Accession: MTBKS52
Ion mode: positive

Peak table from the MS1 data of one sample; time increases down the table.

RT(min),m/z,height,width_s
3.65,141.961,4.2e1,13
3.66,177.054,6.0e1,4
3.70,111.982,1.6e1,6
3.70,114.973,1.4e1,3
3.71,401.167,4.3e1,4
3.71,147.051,1.1e1,5
3.73,263.140,1.2e1,4
3.73,110.018,1.2e1,11
3.76,113.964,6.5e1,13
3.77,406.166,1.9e1,5
3.79,112.013,1.7e1,5
3.81,1214.222,3.0e1,3
3.81,614.136,2.6e1,4
3.81,318.528,1.0e1,5
3.81,681.070,2.6e1,5
3.81,338.549,2.2e1,6
3.82,318.035,2.5e1,6
3.83,579.129,4.4e1,3
3.84,112.016,1.6e1,8
3.84,177.059,1.3e1,5
3.85,186.960,3.2e1,5
3.85,182.968,1.3e1,5
3.86,111.018,3.4e1,20
3.87,406.173,2.6e1,3
3.90,587.140,3.4e1,3
3.90,112.958,1.8e1,12
3.90,618.065,1.4e1,4
3.93,614.176,5.7e1,3
3.93,610.158,5.5e1,4
3.93,633.141,4.4e1,5
3.93,110.019,1.1e1,7
3.95,115.967,1.5e1,9
3.95,625.127,1.1e1,4
3.96,100.509,1.1e1,10
3.97,186.960,3.4e1,9
3.98,581.147,3.2e1,3
3.98,145.933,1.3e1,5
3.99,727.209,3.7e1,4
3.99,111.981,1.8e1,4
3.99,552.296,1.0e1,3
4.01,595.167,5.4e1,3
4.02,337.055,6.0e1,4
4.03,128.952,6.2e1,45
4.03,111.018,2.5e1,5
4.03,209.150,3.0e1,3
4.04,156.966,1.0e1,5
4.07,618.068,6.6e1,2
4.07,619.075,5.0e1,4
4.07,592.108,4.9e1,3
4.07,330.549,2.4e1,2
4.07,186.954,2.3e1,5
4.07,158.006,1.3e1,2
4.08,548.153,4.3e1,3
4.09,434.019,4.9e1,4
4.09,479.072,2.1e1,3
4.09,110.018,1.1e1,5
4.10,611.170,3.4e1,5
4.10,293.069,2.9e1,2
4.10,111.982,1.7e1,10
4.10,1069.104,1.4e1,3
4.10,114.973,1.2e1,3
4.11,481.971,1.4e1,4
4.13,151.038,2.9e1,3
4.13,112.017,1.5e1,9
4.13,471.089,1.3e1,3
4.14,114.970,1.5e1,4
4.14,112.957,1.4e1,9
4.17,110.021,1.0e1,5
4.17,117.942,1.0e1,10
4.18,619.080,3.0e1,3
4.18,664.078,2.7e1,4
4.19,115.966,1.5e1,5
4.19,303.147,3.1e1,4
4.19,112.013,1.3e1,6
4.20,186.958,3.4e1,6
4.21,199.059,1.4e1,4
4.22,141.958,4.3e1,7
4.22,159.101,2.1e1,3
4.23,145.929,1.8e1,5
4.23,177.055,1.6e1,3
4.25,158.006,1.5e1,7
4.25,100.508,1.2e1,5
4.27,186.960,3.5e1,8
4.29,112.014,1.5e1,2
4.30,117.934,1.0e1,7
4.33,158.001,1.1e1,7
4.33,110.018,1.1e1,11
4.34,279.164,1.5e1,4
4.36,159.960,1.2e1,5
4.38,111.987,1.4e1,7
4.38,145.928,1.0e1,5
4.40,779.181,4.1e1,3
4.40,665.079,1.5e1,2
4.40,114.976,1.3e1,6
4.40,812.102,1.0e1,4
4.41,141.964,4.4e1,5
4.41,565.149,4.1e1,8
4.41,105.034,3.3e1,4
4.41,771.197,2.4e1,2
4.41,115.964,1.4e1,10
4.41,756.181,2.1e1,3
4.41,169.978,1.6e1,8
4.43,647.158,7.0e1,2
4.43,678.091,6.9e1,3
4.43,680.108,2.0e1,3
4.43,112.963,1.1e1,5
4.45,158.005,1.1e1,3
4.46,143.961,1.0e1,4
4.48,128.955,4.6e1,5
4.49,579.165,4.9e1,3
4.50,580.184,1.9e1,4
4.51,141.961,4.1e1,16
4.51,114.971,2.1e1,8
4.51,158.001,1.6e1,7
4.52,374.228,1.5e1,5
4.53,596.175,1.9e1,7
4.53,715.126,1.6e1,3
4.53,110.018,1.5e1,9
4.53,100.509,1.5e1,8
4.54,653.144,2.4e1,3
4.55,682.141,1.5e1,3
4.56,596.156,2.1e1,5
4.56,611.159,1.0e1,6
4.58,757.198,4.2e1,4
4.60,186.958,3.6e1,17
4.63,347.167,6.5e1,4
4.63,163.127,1.5e1,4
4.65,437.990,1.3e1,4
4.65,671.181,1.0e1,5
4.66,593.146,2.8e1,5
4.66,468.235,1.0e1,3
4.67,538.225,2.3e1,2
4.67,156.967,1.3e1,5
4.68,111.982,1.7e1,6
4.69,147.044,6.6e1,3
4.70,114.970,1.3e1,5
4.70,165.061,1.1e1,4
4.72,236.932,1.0e1,3
4.73,141.957,3.1e1,6
4.74,115.966,1.6e1,9
4.74,159.969,1.6e1,3
4.75,145.929,1.7e1,5
4.76,112.958,1.7e1,12
4.76,114.974,1.5e1,5
4.77,113.966,6.1e1,10
4.79,126.955,1.2e1,3
4.80,156.968,1.1e1,6
4.81,111.985,2.0e1,17
4.82,111.981,1.8e1,5
4.84,207.064,2.0e1,4
4.84,112.959,1.5e1,4
4.85,186.961,4.4e1,6
4.85,186.957,3.9e1,18
4.85,115.971,1.5e1,5
4.86,141.962,4.5e1,13
4.86,854.129,3.1e1,4
4.87,794.165,4.9e1,4
4.87,624.291,2.0e1,6
4.88,332.089,2.1e1,4
4.88,159.963,1.1e1,6
4.89,793.192,7.0e1,5
4.89,825.124,7.0e1,4
4.89,649.086,2.4e1,4
4.89,413.057,2.4e1,5
4.89,112.017,2.4e1,10
4.89,169.981,1.4e1,7
4.89,770.210,1.2e1,5
4.91,385.131,4.2e1,3
4.92,115.964,1.7e1,6
4.92,149.949,1.1e1,4
4.94,110.019,1.6e1,19
4.94,158.002,1.4e1,6
4.96,624.289,1.6e1,4
4.96,207.068,2.7e1,5
4.96,273.169,1.8e1,6
4.98,158.004,2.0e1,3
4.98,156.972,1.2e1,4
4.98,114.076,1.0e1,3
4.99,111.019,4.5e1,56
4.99,112.952,1.2e1,3
5.00,110.017,1.4e1,9
5.00,117.932,1.1e1,4
5.02,111.981,2.1e1,4
5.02,171.995,1.6e1,5
5.03,595.156,2.2e1,4
5.03,112.014,2.1e1,4
5.03,510.233,1.8e1,2
5.07,114.971,1.7e1,9
5.10,186.962,4.3e1,4
5.10,115.965,2.0e1,4
5.14,569.192,2.1e1,3
5.14,112.019,1.5e1,6
5.15,317.036,1.7e1,4
5.16,802.255,1.0e1,4
5.16,139.993,1.0e1,7
5.16,143.955,1.0e1,3
5.18,156.971,1.6e1,5
5.19,145.929,1.3e1,3
5.21,433.115,6.4e1,4
5.21,117.935,1.0e1,6
5.23,186.957,4.5e1,13
5.24,100.508,1.5e1,6
5.24,154.994,1.2e1,5
5.24,247.983,1.1e1,4
5.25,263.970,1.6e1,4
5.25,145.934,1.4e1,4
5.27,891.181,2.3e1,5
5.28,114.971,1.1e1,5
5.29,115.966,1.8e1,11
5.29,110.020,1.8e1,15
5.29,522.243,1.3e1,6
5.29,593.069,1.6e1,5
5.29,605.077,1.0e1,4
5.30,588.083,6.3e1,3
5.30,592.053,5.9e1,4
5.30,141.960,4.5e1,25
5.31,331.082,6.3e1,4
5.31,592.042,5.3e1,4
5.31,1038.176,4.6e1,3
5.31,829.169,3.7e1,3
5.31,757.198,2.7e1,5
5.31,158.004,1.5e1,4
5.32,955.244,2.9e1,3
5.32,634.070,1.2e1,4
5.34,186.960,5.0e1,9
5.34,112.017,2.2e1,6
5.35,111.984,2.3e1,12
5.38,117.937,1.0e1,4
5.39,100.509,1.6e1,6
5.40,112.959,1.9e1,15
5.41,112.964,1.5e1,6
5.44,110.018,1.7e1,8
5.44,145.932,1.7e1,6
5.45,115.966,1.9e1,12
5.45,149.022,1.1e1,5
5.46,126.959,1.1e1,4
5.47,141.960,4.9e1,14
5.47,659.206,2.3e1,4
5.49,113.967,5.6e1,3
5.50,114.970,1.3e1,3
5.51,112.016,2.7e1,16
5.52,112.955,1.1e1,5
5.55,771.216,2.6e1,4
5.56,186.958,5.0e1,12
5.56,110.015,1.5e1,3
5.56,111.985,2.6e1,6
5.57,802.220,2.8e1,4
5.60,303.892,1.0e1,5
5.61,111.981,2.0e1,7
5.61,115.961,1.3e1,3
5.62,236.937,1.0e1,4
5.63,100.508,1.8e1,9
5.64,159.967,1.6e1,5
5.64,660.193,1.6e1,3
5.66,719.223,3.4e1,4
5.67,802.221,4.1e1,3
5.67,149.949,1.4e1,6
5.70,143.960,9.7e0,5
5.71,141.959,5.8e1,8
5.72,158.004,1.3e1,3
5.73,171.997,1.3e1,9
5.75,156.968,1.5e1,4
5.76,128.955,5.7e1,7
5.78,141.962,4.5e1,5
5.79,186.956,3.7e1,3
5.80,241.878,1.1e1,4
5.81,115.964,2.1e1,10
5.81,157.999,1.2e1,4
5.83,128.951,6.5e1,13
5.84,111.985,2.3e1,8
5.86,141.963,5.6e1,3
5.86,158.008,1.0e1,4
5.86,102.017,9.5e0,7
5.88,159.971,1.3e1,4
5.90,237.958,4.0e1,4
5.90,139.042,2.3e1,4
5.92,171.150,1.1e1,5
5.94,149.946,1.1e1,6
5.95,141.960,4.7e1,26
5.96,112.957,2.1e1,11
5.98,158.010,1.5e1,5
5.98,241.881,1.1e1,3
5.99,169.980,1.6e1,7
6.00,156.970,1.7e1,3
6.01,149.958,1.2e1,4
6.02,100.508,1.8e1,12
6.03,186.961,5.0e1,5
6.03,112.015,3.6e1,25
6.05,115.966,2.1e1,4
6.08,171.996,1.2e1,6
6.09,110.018,2.1e1,32
6.09,149.953,1.3e1,5
6.10,154.989,1.6e1,4
6.12,689.206,4.6e1,4
6.13,114.974,1.6e1,9
6.14,115.967,1.9e1,3
6.14,139.987,1.3e1,3
6.15,690.207,1.9e1,6
6.15,117.940,1.1e1,4
6.20,171.992,2.2e1,9
6.20,156.968,1.6e1,11
6.22,186.955,4.8e1,5
6.22,100.508,1.5e1,8
6.23,823.328,1.6e1,4
6.25,158.006,1.6e1,5
6.28,169.980,2.0e1,4
6.29,169.975,1.3e1,5
6.30,689.198,2.4e1,4
6.30,114.970,1.5e1,5
6.31,186.958,5.4e1,22
6.31,115.964,2.1e1,4
6.31,159.967,1.6e1,3
6.32,179.141,2.1e1,3
6.33,111.980,1.9e1,4
6.33,399.201,1.9e1,4
6.33,209.153,1.2e1,5
6.33,141.963,4.5e1,6
6.34,241.885,1.0e1,7
6.35,111.519,1.3e1,9
6.35,149.957,1.1e1,5
6.36,457.126,1.5e1,5
6.38,115.967,2.0e1,6
6.38,154.979,1.5e1,3
6.38,169.980,2.3e1,8
6.40,110.018,2.7e1,28
6.41,117.937,1.1e1,4
6.42,547.302,1.6e1,4
6.45,195.141,1.7e1,5
6.46,112.018,3.0e1,6
6.46,114.968,1.4e1,3
6.47,182.977,1.2e1,4
6.48,158.004,1.8e1,6
6.49,159.966,1.9e1,8
6.50,111.981,2.3e1,5
6.50,171.994,1.9e1,6
6.51,143.961,1.6e1,10
6.54,111.522,1.1e1,7
6.54,117.938,1.0e1,4
6.55,112.014,3.3e1,6
6.60,158.004,1.9e1,3
6.61,115.967,1.9e1,4
6.66,169.982,2.0e1,4
6.66,111.983,1.8e1,4
6.66,171.999,1.6e1,4
6.71,100.508,2.0e1,31
6.71,169.976,1.8e1,3
6.72,186.956,4.6e1,5
6.77,182.985,1.6e1,5
6.77,145.930,2.1e1,8
6.81,186.960,5.9e1,30
6.81,156.963,1.8e1,7
6.82,110.020,2.5e1,10
6.82,303.881,1.0e1,6
6.84,130.966,6.8e1,4
6.84,110.018,2.6e1,29
6.84,100.507,1.7e1,7
6.85,112.960,2.1e1,6
6.86,158.003,1.4e1,9
6.87,114.968,1.5e1,5
6.89,112.517,1.0e1,9
6.91,139.989,1.3e1,8
6.93,154.989,2.5e1,4
6.93,141.960,6.1e1,30
6.93,241.888,1.8e1,4
6.95,117.964,1.6e1,3
6.97,114.971,1.0e1,8
6.98,159.967,1.5e1,7
6.98,165.986,1.0e1,4
6.98,112.955,3.0e1,2
6.98,145.926,1.2e1,5
6.98,158.001,1.0e1,5
7.00,139.989,1.7e1,5
7.00,111.519,1.1e1,4
7.03,171.996,1.7e1,9
7.04,497.138,2.4e1,4
7.04,241.884,1.5e1,5
7.06,114.974,1.2e1,5
7.07,141.958,4.8e1,7
7.08,332.091,5.3e1,5
7.09,100.511,2.5e1,6
7.09,186.956,5.6e1,7
7.09,111.983,3.1e1,6
7.09,143.959,1.4e1,8
7.12,112.958,2.0e1,16
7.14,196.146,1.1e1,4
7.15,385.155,5.0e1,7
7.15,374.293,2.6e1,3
7.15,125.101,1.2e1,4
7.15,360.273,5.6e1,2
7.15,213.153,2.1e1,4
7.16,149.131,4.8e1,5
7.16,267.072,2.9e1,6
7.16,307.090,2.8e1,5
7.16,135.116,1.4e1,4
7.17,110.021,2.3e1,3
7.17,362.138,1.0e1,4
7.18,353.217,1.2e1,4
7.19,111.984,3.2e1,10
7.19,139.992,1.6e1,4
7.19,117.938,1.1e1,4
